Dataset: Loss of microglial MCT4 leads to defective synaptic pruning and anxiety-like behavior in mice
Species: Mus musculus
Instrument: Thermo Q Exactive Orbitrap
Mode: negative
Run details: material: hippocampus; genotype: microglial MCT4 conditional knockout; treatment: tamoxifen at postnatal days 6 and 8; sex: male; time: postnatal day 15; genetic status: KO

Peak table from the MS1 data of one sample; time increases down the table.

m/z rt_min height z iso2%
426.967 1.91 5.3e3 - -
708.347 1.92 8.4e4 3 -
367.214 1.92 3.0e4 - -
213.149 1.92 2.8e4 - -
409.235 1.92 2.3e4 - -
105.959 1.92 2.0e4 - -
407.187 1.92 1.9e4 - -
132.866 1.92 1.9e4 - -
876.575 1.92 1.1e4 - -
355.089 1.92 6.7e3 - -
269.175 1.92 6.6e3 - -
776.580 1.92 6.3e3 - -
307.194 1.93 7.8e4 - -
403.195 1.93 1.0e4 - -
215.165 1.94 2.4e4 - -
152.034 1.94 2.3e4 - -
381.231 1.94 7.6e4 - -
417.210 1.94 4.2e4 - -
353.216 1.94 3.3e4 - -
524.299 1.94 3.0e4 1 -
788.544 1.94 1.1e4 - -
375.166 1.94 6.0e3 - -
158.060 1.95 8.3e4 - -
321.210 1.95 6.2e4 - -
664.347 1.95 8.3e3 - -
864.576 1.96 6.3e4 1 -
282.207 1.96 6.0e4 1 -
366.165 1.96 4.3e4 - -
850.560 1.96 3.8e4 - -
446.170 1.96 3.6e4 1 -
191.107 1.96 2.2e4 - -
469.283 1.96 2.1e4 1 -
883.532 1.96 2.0e4 - -
608.320 1.96 1.8e4 1 -
722.513 1.96 1.8e4 - -
832.513 1.96 1.7e4 1 -
358.123 1.96 1.3e4 - -
271.191 1.96 1.1e4 - -
524.278 1.96 1.1e4 - -
810.529 1.96 1.1e4 1 -
437.267 1.96 1.1e4 - -
844.607 1.96 1.0e4 - -
229.180 1.96 7.6e3 - -
806.498 1.96 7.3e3 - -
891.594 1.96 6.9e3 - -
279.091 1.96 6.3e3 - -
760.489 1.96 6.3e3 - -
359.262 1.96 6.1e3 - -
341.091 1.96 6.0e3 - -
838.560 1.96 5.1e3 - -
812.543 1.96 4.9e3 - -
156.000 1.96 4.3e3 - -
331.140 1.96 4.3e3 - -
634.336 1.97 1.1e4 1 -
101.944 1.97 8.4e3 - -
102.000 1.97 7.6e3 - -
409.263 1.98 5.5e3 - -
323.222 1.99 9.1e4 1 -
540.330 1.99 6.2e4 1 -
299.186 1.99 1.0e4 - -
786.530 1.99 5.5e3 - -
530.301 1.99 5.0e3 - -
808.511 1.99 4.3e3 - -
405.268 1.99 7.1e4 - -
851.563 1.99 2.2e4 - -
209.117 1.99 5.7e3 - -
403.252 1.99 4.2e3 - -
166.050 1.99 3.8e3 - -
179.070 2.00 4.9e4 - -
480.309 2.00 8.5e3 - -
877.578 2.00 4.6e3 - -
353.208 2.00 4.2e3 - -
427.200 2.00 3.7e3 - -
411.169 2.01 4.0e4 1 10
443.195 2.01 3.8e4 1 10
882.529 2.01 3.5e4 - -
465.305 2.01 2.0e4 - -
878.497 2.01 1.9e4 1 -
153.091 2.01 8.1e3 - -
285.065 2.01 7.1e3 - -
161.912 2.01 5.4e3 - -
439.183 2.01 4.7e3 - -
824.544 2.01 4.1e3 - -
284.267 2.01 3.6e3 - -
807.501 2.01 3.6e3 - -
834.529 2.02 4.9e4 1 21
383.174 2.02 2.9e4 1 -
854.497 2.02 1.2e4 - -
503.162 2.02 9.0e3 - -
489.147 2.02 8.7e3 - -
723.517 2.02 8.2e3 1 -
611.403 2.02 4.2e3 - -
347.094 2.02 4.1e3 - -
531.247 2.02 4.1e3 - -
521.118 2.02 3.6e3 - -
791.539 2.03 7.7e3 - -
552.273 2.03 5.5e3 - -
243.196 2.03 5.0e3 - -
885.545 2.03 4.4e3 - -
580.361 2.04 1.6e4 1 -
285.207 2.04 8.4e3 - -
227.165 2.04 7.9e3 - -
566.346 2.05 8.4e3 - -
169.122 2.05 5.9e3 - -
455.267 2.05 1.0e4 - -
419.151 2.06 4.1e4 1 43
868.519 2.06 1.5e4 - -
467.232 2.06 1.3e4 - -
311.223 2.06 8.5e3 - -
191.107 2.06 8.5e3 - -
381.196 2.06 8.1e3 - -
435.278 2.06 6.3e3 - -
241.180 2.06 5.8e3 - -
343.267 2.06 5.3e3 - -
450.296 2.06 4.6e3 - -
282.252 2.06 4.5e3 - -
406.307 2.06 4.4e3 - -
509.261 2.06 4.3e3 - -
93.824 2.06 3.3e3 - -
255.196 2.07 6.3e3 - -
545.263 2.07 6.1e3 - -
792.550 2.07 4.7e3 - -
473.218 2.08 3.1e4 - -
855.502 2.08 1.1e4 - -
103.016 2.08 9.9e3 - -
211.133 2.09 1.8e4 - -
881.518 2.09 1.4e4 - -
313.238 2.09 6.1e3 - -
819.518 2.11 1.4e4 - -
375.260 2.11 4.3e3 - -
840.532 2.11 4.2e3 - -
257.176 2.11 5.8e4 - -
269.212 2.11 5.5e3 - -
468.233 2.11 4.4e3 - -
907.533 2.11 4.3e3 - -
407.265 2.12 7.1e4 - -
191.093 2.13 5.1e3 - -
224.094 2.13 4.9e3 - -
100.998 2.14 9.0e4 - -
116.024 2.14 6.5e4 - -
117.019 2.14 6.1e4 - -
69.008 2.14 5.1e4 - -
104.024 2.14 4.8e4 - -
94.003 2.14 4.0e4 - -
107.024 2.14 4.0e4 - -
80.000 2.14 3.4e4 - -
66.008 2.14 3.3e4 - -
102.008 2.14 3.3e4 - -
123.030 2.14 3.2e4 - -
107.011 2.14 3.0e4 - -
103.016 2.14 3.0e4 - -
163.025 2.14 2.6e4 - -
109.003 2.14 2.4e4 - -
133.998 2.14 2.2e4 - -
123.019 2.14 2.0e4 - -
121.027 2.14 1.9e4 - -
98.034 2.14 1.6e4 - -
135.019 2.14 1.5e4 - -
121.003 2.14 1.3e4 - -
160.050 2.14 1.2e4 - -
79.016 2.14 1.1e4 - -
104.011 2.14 1.1e4 - -
107.995 2.14 9.2e3 - -
189.041 2.14 8.7e3 - -
124.998 2.14 8.1e3 - -
121.022 2.14 7.7e3 - -
148.033 2.14 7.6e3 - -
114.008 2.14 7.5e3 - -
123.006 2.14 7.0e3 - -
160.038 2.14 6.4e3 - -
210.041 2.14 6.2e3 - -
214.036 2.14 5.7e3 - -
115.029 2.14 5.2e3 - -
105.008 2.14 5.2e3 - -
139.014 2.14 4.4e3 - -
137.009 2.14 4.2e3 - -
141.019 2.15 8.2e4 - -
118.003 2.15 6.9e4 - -
132.019 2.15 5.3e4 - -
159.030 2.15 5.0e4 - -
145.014 2.15 4.8e4 - -
133.014 2.15 4.5e4 - -
97.003 2.15 4.3e4 - -
143.035 2.15 3.9e4 - -
119.024 2.15 3.3e4 - -
142.015 2.15 3.0e4 - -
136.014 2.15 2.6e4 - -
128.011 2.15 2.2e4 - -
168.030 2.15 2.2e4 - -
171.030 2.15 1.9e4 - -
96.008 2.15 1.7e4 - -
157.014 2.15 1.7e4 - -
131.011 2.15 1.6e4 - -
148.014 2.15 1.6e4 - -
175.025 2.15 1.5e4 - -
196.062 2.15 1.5e4 - -
144.043 2.15 1.3e4 - -
162.030 2.15 1.3e4 - -
84.008 2.15 1.3e4 - -
132.038 2.15 1.2e4 - -
160.025 2.15 1.2e4 - -
82.016 2.15 1.1e4 - -
129.032 2.15 1.1e4 - -
167.035 2.15 1.1e4 - -
169.014 2.15 1.0e4 - -
132.006 2.15 1.0e4 - -
67.029 2.15 9.4e3 - -
199.036 2.15 8.2e3 - -
187.025 2.15 7.1e3 - -
174.030 2.15 6.7e3 - -
145.027 2.15 6.7e3 - -
211.037 2.15 6.5e3 - -
156.019 2.15 6.2e3 - -
140.045 2.15 6.1e3 - -
224.057 2.15 4.3e3 - -
172.038 2.15 4.1e3 - -
114.018 2.15 4.1e3 - -
111.055 2.15 4.0e3 - -
99.007 2.15 3.5e3 - -
212.978 2.16 4.5e3 - -
243.100 2.16 4.2e3 - -
110.043 2.16 3.5e3 - -
295.228 2.17 2.3e4 - -
389.350 2.17 4.1e3 - -
148.050 2.18 3.2e4 - -
102.008 2.18 2.9e4 - -
89.013 2.18 2.7e4 - -
269.212 2.18 1.9e4 - -
132.030 2.18 1.2e4 - -
98.011 2.18 1.2e4 - -
190.036 2.18 9.1e3 - -
126.029 2.18 8.4e3 - -
85.003 2.18 7.9e3 - -
148.062 2.18 7.7e3 - -
139.025 2.18 6.5e3 - -
176.057 2.18 6.5e3 - -
109.998 2.18 6.4e3 - -
140.009 2.18 6.2e3 - -
152.045 2.18 5.9e3 - -
179.056 2.18 4.8e3 - -
108.019 2.19 9.9e4 - -
132.055 2.19 9.5e4 1 8
99.018 2.19 8.9e4 - -
133.051 2.19 8.9e4 - -
120.055 2.19 8.4e4 - -
121.051 2.19 6.1e4 - -
159.066 2.19 4.5e4 - -
147.066 2.19 4.0e4 - -
161.046 2.19 3.7e4 - -
136.050 2.19 3.6e4 - -
163.061 2.19 3.1e4 - -
110.034 2.19 2.7e4 - -
65.997 2.19 2.7e4 - -
144.055 2.19 2.5e4 - -
138.030 2.19 2.2e4 - -
150.066 2.19 2.0e4 - -
150.030 2.19 1.9e4 - -
121.014 2.19 1.9e4 - -
111.018 2.19 1.8e4 - -
146.071 2.19 1.8e4 - -
786.507 2.19 1.7e4 - -
161.082 2.19 1.7e4 - -
121.998 2.19 1.7e4 - -
98.023 2.19 1.6e4 - -
343.170 2.19 1.5e4 - -
151.025 2.19 1.5e4 - -
225.089 2.19 1.4e4 - -
160.062 2.19 1.2e4 - -
135.066 2.19 1.1e4 - -
189.077 2.19 1.1e4 - -
202.073 2.19 1.1e4 - -
115.013 2.19 1.1e4 - -
162.041 2.19 1.0e4 - -
84.027 2.19 1.0e4 - -
137.046 2.19 1.0e4 - -
99.990 2.19 9.5e3 - -
164.045 2.19 9.1e3 - -
148.025 2.19 8.4e3 - -
125.034 2.19 8.3e3 - -
72.992 2.19 8.2e3 - -
190.072 2.19 7.6e3 - -
421.299 2.19 7.3e3 - -
216.088 2.19 6.1e3 - -
228.088 2.19 5.3e3 - -
119.047 2.19 5.2e3 - -
191.056 2.19 5.1e3 - -
215.068 2.19 5.1e3 - -
77.013 2.19 5.1e3 - -
204.088 2.19 5.0e3 - -
229.084 2.19 5.0e3 - -
176.045 2.19 5.0e3 - -
167.020 2.19 4.6e3 - -
141.029 2.19 4.4e3 - -
151.061 2.19 4.3e3 - -
241.084 2.19 4.3e3 - -
112.998 2.19 4.2e3 - -
164.082 2.19 3.8e3 - -
171.067 2.20 4.2e4 1 -
186.078 2.20 3.4e4 - -
172.062 2.20 3.2e4 - -
123.055 2.20 2.2e4 - -
198.078 2.20 2.1e4 - -
173.082 2.20 2.0e4 - -
96.055 2.20 1.5e4 - -
187.062 2.20 1.4e4 - -
200.093 2.20 1.3e4 - -
166.015 2.20 1.1e4 - -
185.082 2.20 1.1e4 - -
212.093 2.20 1.0e4 - -
188.093 2.20 9.9e3 - -
252.100 2.20 8.2e3 - -
155.023 2.20 8.1e3 - -
162.077 2.20 8.1e3 - -
227.104 2.20 7.5e3 - -
196.025 2.20 6.6e3 - -
172.050 2.20 5.8e3 - -
207.042 2.20 5.5e3 - -
427.182 2.20 5.4e3 - -
379.244 2.20 5.2e3 - -
203.057 2.20 4.8e3 - -
266.116 2.20 4.5e3 - -
166.061 2.20 4.2e3 - -
119.007 2.20 4.1e3 - -
239.068 2.20 4.1e3 - -
404.328 2.20 3.6e3 - -
160.014 2.21 1.1e4 - -
237.089 2.21 7.5e3 - -
135.055 2.21 6.8e3 - -
119.043 2.21 4.7e3 - -
149.082 2.21 4.2e3 - -
219.087 2.21 4.1e3 - -
134.035 2.22 7.2e4 1 -
155.035 2.22 3.8e4 - -
144.019 2.22 3.7e4 - -
158.046 2.22 3.0e4 - -
156.030 2.22 3.0e4 - -
174.041 2.22 2.9e4 - -
142.040 2.22 2.2e4 - -
185.154 2.22 2.1e4 - -
146.046 2.22 2.1e4 - -
130.027 2.22 2.0e4 - -
158.035 2.22 2.0e4 - -
128.011 2.22 1.9e4 - -
175.061 2.22 1.8e4 - -
172.025 2.22 1.7e4 - -
169.051 2.22 1.6e4 - -
184.025 2.22 1.4e4 - -
133.039 2.22 1.3e4 - -
177.041 2.22 1.1e4 - -
212.057 2.22 1.0e4 - -
144.030 2.22 9.9e3 - -
199.073 2.22 9.5e3 - -
209.057 2.22 9.0e3 - -
195.042 2.22 8.7e3 - -
169.038 2.22 8.4e3 - -
221.057 2.22 8.0e3 - -
194.046 2.22 7.8e3 - -
128.024 2.22 7.0e3 - -
188.020 2.22 6.0e3 - -
199.061 2.22 5.8e3 - -
158.022 2.22 5.4e3 - -
176.020 2.22 5.2e3 - -
201.041 2.22 4.8e3 - -
142.023 2.22 4.6e3 - -
160.070 2.22 3.9e3 - -
157.051 2.23 7.5e4 - -
170.046 2.23 3.3e4 - -
297.243 2.23 2.2e4 - -
182.046 2.23 2.0e4 - -
186.041 2.23 1.9e4 - -
198.041 2.23 1.5e4 - -
200.057 2.23 1.4e4 - -
197.057 2.23 1.1e4 - -
183.041 2.23 9.5e3 - -
211.073 2.23 8.9e3 - -
213.052 2.23 8.7e3 - -
108.038 2.23 7.2e3 - -
187.073 2.23 6.9e3 - -
121.059 2.23 6.0e3 - -
216.052 2.23 5.6e3 - -
145.998 2.23 5.6e3 - -
170.010 2.23 5.3e3 - -
238.084 2.23 5.0e3 - -
149.009 2.23 1.8e4 - -
481.301 2.23 5.0e3 - -
98.172 2.24 3.7e3 - -
857.518 2.25 7.3e4 1 13
403.288 2.25 4.6e4 - -
341.174 2.25 4.5e4 1 -
306.200 2.25 3.9e4 - -
389.274 2.25 2.2e4 1 -
121.028 2.25 2.1e4 - -
408.268 2.25 1.8e4 - -
363.184 2.25 1.1e4 - -
525.201 2.25 6.0e3 - -
125.899 2.25 5.5e3 - -
439.183 2.25 5.5e3 - -
161.912 2.25 3.6e3 - -
239.105 2.27 7.6e3 - -
375.261 2.27 4.6e3 - -
